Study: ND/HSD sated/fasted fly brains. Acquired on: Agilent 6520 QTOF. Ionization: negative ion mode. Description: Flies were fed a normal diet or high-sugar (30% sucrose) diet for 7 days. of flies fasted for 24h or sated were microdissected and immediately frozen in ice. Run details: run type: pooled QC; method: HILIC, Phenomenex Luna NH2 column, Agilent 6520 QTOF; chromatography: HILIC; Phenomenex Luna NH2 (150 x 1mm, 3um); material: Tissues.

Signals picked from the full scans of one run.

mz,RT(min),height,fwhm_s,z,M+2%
226.942,22.29,9.5e2,9,-,-
479.887,22.29,9.3e2,10,-,-
233.048,22.29,7.2e2,9,-,-
176.047,22.31,1.0e3,19,-,-
468.849,22.31,7.0e2,8,-,-
350.847,22.33,7.6e2,7,-,-
353.859,22.34,1.0e3,21,-,-
176.937,22.34,7.8e2,6,-,-
287.912,22.34,6.9e2,21,-,-
352.858,22.36,2.4e3,101,-,-
311.900,22.36,1.1e3,10,-,-
270.934,22.36,1.0e3,15,-,-
371.866,22.38,9.2e2,9,-,-
550.768,22.38,8.8e2,7,-,-
253.020,22.38,7.7e2,11,-,-
456.832,22.39,9.9e2,59,-,-
235.917,22.39,7.5e2,13,-,-
156.948,22.43,2.3e3,9,-,-
354.853,22.43,1.1e3,40,-,-
255.236,22.43,8.5e2,10,-,-
133.014,22.43,6.7e2,17,-,-
374.861,22.43,6.7e2,17,-,-
171.104,22.43,6.6e2,47,-,-
272.880,22.44,1.6e3,36,-,-
312.978,22.44,9.5e2,17,-,-
408.879,22.44,8.8e2,39,-,-
212.910,22.44,8.0e2,10,-,-
165.137,22.44,7.6e2,41,-,-
194.938,22.46,2.1e3,14,-,-
270.881,22.46,1.9e3,76,-,-
395.869,22.46,1.3e3,36,-,-
456.829,22.46,1.1e3,5,-,-
413.830,22.49,6.7e2,11,-,-
192.903,22.51,1.4e3,18,-,-
364.890,22.53,1.3e3,36,-,-
129.058,22.53,9.9e2,10,-,-
343.998,22.53,9.8e2,13,-,-
288.912,22.54,1.6e3,26,-,-
143.108,22.54,7.8e2,18,-,-
397.864,22.58,1.7e3,27,-,-
350.850,22.58,8.1e2,9,-,-
77.041,22.59,2.2e3,93,-,-
372.864,22.59,1.5e3,10,-,-
468.850,22.61,6.8e2,11,-,-
138.940,22.63,7.2e2,25,-,-
408.882,22.63,7.1e2,18,-,-
402.993,22.64,1.1e3,12,-,-
398.866,22.66,1.4e3,10,-,-
402.996,22.66,1.1e3,8,-,-
214.915,22.66,1.1e3,43,-,-
552.817,22.66,8.9e2,38,-,-
344.001,22.66,7.6e2,5,-,-
285.050,22.66,7.2e2,16,-,-
257.924,22.68,1.0e3,85,-,-
270.935,22.68,8.0e2,10,-,-
297.004,22.69,6.6e2,6,-,-
956.974,22.71,1.2e3,55,-,-
1030.012,22.73,1.2e3,65,-,-
968.003,22.73,9.8e2,55,-,-
983.997,22.73,8.4e2,27,-,-
456.834,22.76,1.5e3,18,-,-
535.809,22.76,9.8e2,32,-,-
212.911,22.76,8.6e2,8,-,-
311.904,22.78,1.3e3,52,-,-
116.027,22.78,9.4e2,15,-,-
463.980,22.81,2.2e3,13,-,-
353.861,22.81,8.0e2,9,-,-
208.073,22.81,7.5e2,9,-,-
458.833,22.81,6.9e2,16,-,-
463.025,22.81,6.7e2,12,-,-
176.046,22.83,1.1e3,76,-,-
478.996,22.83,9.3e2,11,-,-
416.873,22.83,7.8e2,31,-,-
448.004,22.84,2.0e3,12,-,-
519.018,22.84,1.5e3,12,-,-
378.991,22.84,1.3e3,10,-,-
581.972,22.84,1.0e3,12,-,-
442.019,22.84,8.9e2,23,-,-
346.057,22.84,8.7e2,6,-,-
294.994,22.84,8.5e2,29,-,-
594.776,22.84,8.4e2,34,-,-
217.062,22.86,1.0e3,8,-,-
184.987,22.86,8.1e2,23,-,-
343.997,22.88,1.5e3,35,-,-
450.835,22.88,7.4e2,24,-,-
374.856,22.88,7.3e2,15,-,-
254.912,22.89,8.6e2,8,-,-
235.917,22.89,8.1e2,31,-,-
468.850,22.89,7.3e2,15,-,-
486.857,22.89,6.8e2,39,-,-
578.817,22.91,7.7e2,36,-,-
314.894,22.94,1.1e3,14,-,-
285.100,22.94,1.1e3,16,-,-
413.823,22.94,7.5e2,25,-,-
364.888,22.96,8.2e2,5,1,-
440.873,22.96,7.1e2,29,-,-
293.891,22.99,2.2e3,96,-,-
157.090,22.99,1.1e3,18,-,-
186.977,23.01,1.7e3,45,-,-
196.909,23.01,9.8e2,32,-,-
